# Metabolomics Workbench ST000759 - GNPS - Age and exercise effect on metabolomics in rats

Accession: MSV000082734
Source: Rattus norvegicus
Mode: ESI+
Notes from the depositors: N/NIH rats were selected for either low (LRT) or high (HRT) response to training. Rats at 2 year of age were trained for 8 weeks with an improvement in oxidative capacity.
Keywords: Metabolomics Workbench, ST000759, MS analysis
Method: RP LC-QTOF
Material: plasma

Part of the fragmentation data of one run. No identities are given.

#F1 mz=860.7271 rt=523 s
dominant (above 60% of base peak): m/z 825.692,860.723
minor (5-25%): m/z 547.477,549.491,597.487,807.682
trace (below 5%): m/z 184.075,243.215,259.205,261.220,285.249,311.259,315.231,385.276,476.362,521.466,543.440,545.454,569.448,571.469,575.500,599.498,601.521,615.494,759.586,773.617,800.530,817.599,843.714

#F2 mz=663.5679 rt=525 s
dominant (above 60% of base peak): m/z 663.564
major (25-60%): m/z 645.638
minor (5-25%): m/z 262.254,263.256,369.354,439.212,495.265,551.330,576.412,607.389,645.563
trace (below 5%): m/z 123.116,135.119,147.118,161.135,243.211,259.241,264.272,277.212,279.286,280.260,295.226,301.290,365.319,367.331,381.351,446.367,477.445,491.457,549.453,549.483,562.392,563.476,576.434,615.622,627.619

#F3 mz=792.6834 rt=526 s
dominant (above 60% of base peak): m/z 792.679
minor (5-25%): m/z 88.113,310.310,369.347,385.278
trace (below 5%): m/z 98.102,114.068,130.161,184.074,185.076,308.291,321.209,385.254,453.355,519.403,651.512,651.533,672.637,774.531

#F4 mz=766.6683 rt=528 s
dominant (above 60% of base peak): m/z 766.669
minor (5-25%): m/z 88.113
trace (below 5%): m/z 102.129,184.072

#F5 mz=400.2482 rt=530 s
dominant (above 60% of base peak): m/z 88.114
major (25-60%): m/z 400.253
minor (5-25%): m/z 102.132,256.968,271.155,280.099,280.932,383.295
trace (below 5%): m/z 74.095,83.089

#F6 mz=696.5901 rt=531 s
dominant (above 60% of base peak): m/z 369.351
major (25-60%): m/z 633.634,651.648,696.589
minor (5-25%): m/z 259.244,293.211,311.221,581.540,679.562
trace (below 5%): m/z 88.113,88.118,135.117,147.118,161.134,173.139,189.166,203.181,215.182,223.148,233.224,243.208,257.194,264.264,265.274,275.204,287.276,579.510,579.536,579.562,615.623,632.614,632.650,633.678,650.641,679.388,679.608

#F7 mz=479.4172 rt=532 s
dominant (above 60% of base peak): m/z 88.113
minor (5-25%): m/z 89.116
trace (below 5%): m/z 88.077

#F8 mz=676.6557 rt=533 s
dominant (above 60% of base peak): m/z 658.645
major (25-60%): m/z 676.649
minor (5-25%): m/z 264.268,292.300,640.650,672.638
trace (below 5%): m/z 252.270,280.303,282.280,290.280,310.308,628.641,640.623

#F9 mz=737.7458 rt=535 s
dominant (above 60% of base peak): m/z 737.747
major (25-60%): m/z 88.113
minor (5-25%): m/z 632.631,650.646
trace (below 5%): m/z 264.268,431.287,432.289,520.440,579.532,614.606,614.628,638.635,702.582,720.504,720.596

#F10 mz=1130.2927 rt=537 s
dominant (above 60% of base peak): m/z 1130.293
minor (5-25%): m/z 355.070,371.101,429.089,445.120
trace (below 5%): m/z 223.063,267.000,281.051,297.083,341.017,415.036,503.108,519.136,593.156

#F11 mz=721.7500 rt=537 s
dominant (above 60% of base peak): m/z 721.756
major (25-60%): m/z 88.113
minor (5-25%): m/z 59.065,370.352,580.537,634.646,686.621
trace (below 5%): m/z 124.939,184.073,266.294,335.226,368.398,369.357,451.207,451.235,576.519,579.536,580.566,604.602,604.626,616.638,616.662,622.640,658.641,676.655,686.567,686.693,703.666,704.632

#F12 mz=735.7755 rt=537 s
dominant (above 60% of base peak): m/z 440.385,518.427
major (25-60%): m/z 436.350,437.364,438.364,439.381,490.396,517.424,546.460,602.523,718.612,735.773
minor (5-25%): m/z 102.129,184.072,261.219,262.225,435.345,462.368,463.375,464.383,489.395,492.413,520.450,547.468,548.479,573.491,574.490,634.644,636.651,700.594
trace (below 5%): m/z 491.416,545.462,601.529,700.631

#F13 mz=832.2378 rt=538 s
dominant (above 60% of base peak): m/z 832.238
major (25-60%): m/z 355.070
minor (5-25%): m/z 221.084,281.051,429.088,503.107
trace (below 5%): m/z 147.065,207.031,266.999,295.103,326.966,341.017,369.124,400.984,415.036,489.056,577.123,815.211,829.594

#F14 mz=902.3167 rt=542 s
dominant (above 60% of base peak): m/z 902.311
major (25-60%): m/z 88.113
minor (5-25%): m/z 575.499,843.625
trace (below 5%): m/z 88.078,184.070,515.365,573.471,576.509,577.512,587.447,597.487,601.518,603.469,605.475,629.463,629.491,631.491,693.591,719.636,771.628,842.593,843.569,843.599,867.725,872.102,880.747,899.437

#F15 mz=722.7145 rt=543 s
dominant (above 60% of base peak): m/z 722.710
major (25-60%): m/z 369.352,425.361
minor (5-25%): m/z 59.063,370.358,371.353,423.347,449.364,451.377,463.379,477.395,479.408,491.409,505.419,507.438,519.443,533.459,535.469,547.465,561.494,575.508,607.563,623.660,687.614,705.488,705.578,705.608
trace (below 5%): m/z 88.115,263.234,319.223,437.361,439.393,465.397,589.516,603.541,635.638

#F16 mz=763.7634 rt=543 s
dominant (above 60% of base peak): m/z 646.649
major (25-60%): m/z 184.073,664.656
minor (5-25%): m/z 100.113,264.268,278.284,465.390,628.637,763.762
trace (below 5%): m/z 59.064,101.116,185.077,252.267,292.310,369.351,370.356,464.392,466.396,602.511,658.632,681.611,728.600,745.658,746.637,761.185

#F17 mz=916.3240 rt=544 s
dominant (above 60% of base peak): m/z 880.742
major (25-60%): m/z 881.751
minor (5-25%): m/z 597.484,598.494,599.493,600.503,601.515,602.524,821.477,916.316
trace (below 5%): m/z 100.113,261.218,317.227,340.290,821.453,831.546,851.520,853.754,862.738,863.732,879.765,881.528,881.563

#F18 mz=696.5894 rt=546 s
dominant (above 60% of base peak): m/z 696.586
major (25-60%): m/z 369.351
minor (5-25%): m/z 370.354,581.540
trace (below 5%): m/z 135.116,147.117,161.131,175.150,203.176,215.181,219.213,233.230,243.214,253.252,257.226,293.208,297.280,310.237,311.220,325.309,327.230,371.351,412.368,423.348,439.373,440.405,467.411,495.435,579.534,580.537,581.578,661.606,678.679,679.434,679.573

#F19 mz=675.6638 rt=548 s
dominant (above 60% of base peak): m/z 640.627
minor (5-25%): m/z 360.352,675.664
trace (below 5%): m/z 658.637

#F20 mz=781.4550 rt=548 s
dominant (above 60% of base peak): m/z 781.459
minor (5-25%): m/z 88.114,549.507,550.495,598.485,680.628,722.487,746.627
trace (below 5%): m/z 89.117,123.945,184.073,185.078,407.417,407.436,475.318,476.323,522.456,549.476,578.527,680.571,680.587,680.607,680.650,696.590,716.585,722.453,722.548,746.604,764.647

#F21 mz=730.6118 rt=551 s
dominant (above 60% of base peak): m/z 369.352
minor (5-25%): m/z 327.232,695.580,730.610
trace (below 5%): m/z 135.119,147.115,149.130,161.131,163.151,175.146,179.176,184.073,189.163,215.182,219.211,221.220,229.192,243.213,247.249,257.223,259.249,273.254,367.335,368.185

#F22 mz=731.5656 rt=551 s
dominant (above 60% of base peak): m/z 731.557
minor (5-25%): m/z 184.074,369.351,370.351,696.575
trace (below 5%): m/z 74.100,107.082,109.105,135.118,147.114,161.134,162.137,163.145,165.165,179.176,230.203,243.212,257.234,259.236,260.244,287.273,288.273,303.228,327.236,328.231,341.276,367.332,368.343,671.564,671.591,671.626,696.607

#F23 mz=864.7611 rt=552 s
dominant (above 60% of base peak): m/z 829.726,864.760
major (25-60%): m/z 551.499,573.487
minor (5-25%): m/z 261.220,549.488,575.503,577.516,811.716,847.740
trace (below 5%): m/z 243.210,313.273,317.246,499.452,547.468,550.495,564.469,565.480,566.487,567.482,576.509,590.483,591.492,593.502,601.525,618.520,619.519

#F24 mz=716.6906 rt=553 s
dominant (above 60% of base peak): m/z 716.690
minor (5-25%): m/z 59.064
trace (below 5%): m/z 88.114,282.277,434.331,437.371,460.359,600.494,711.547,714.398

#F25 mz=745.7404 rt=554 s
dominant (above 60% of base peak): m/z 745.739
major (25-60%): m/z 88.114
trace (below 5%): m/z 88.078,184.073,604.542,685.640,687.572,727.585,743.407

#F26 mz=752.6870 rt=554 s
dominant (above 60% of base peak): m/z 752.687
minor (5-25%): m/z 88.113
trace (below 5%): m/z 59.064

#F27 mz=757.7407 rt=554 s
dominant (above 60% of base peak): m/z 757.745
major (25-60%): m/z 100.113
minor (5-25%): m/z 337.241,697.589
trace (below 5%): m/z 83.087,184.074,338.244,369.351,397.293,398.308,416.316,696.577

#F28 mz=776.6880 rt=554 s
dominant (above 60% of base peak): m/z 776.685
major (25-60%): m/z 88.114
minor (5-25%): m/z 577.516
trace (below 5%): m/z 88.080,132.139,133.086,184.077,369.349,479.393,503.375,523.472,551.510,574.490,575.473,591.358,640.630,675.680,680.625,716.456,716.571,758.559,758.641,759.712

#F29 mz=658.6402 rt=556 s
dominant (above 60% of base peak): m/z 640.627
minor (5-25%): m/z 360.352,658.640

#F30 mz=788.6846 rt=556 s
dominant (above 60% of base peak): m/z 184.072
major (25-60%): m/z 491.408,599.495,687.567
minor (5-25%): m/z 185.075,466.397,468.408,489.387,493.430,545.453,601.502,771.641
trace (below 5%): m/z 100.112,102.130,369.351,469.414,517.423,571.458,571.484,573.490,576.516,577.492,601.529,603.523,703.561,771.680
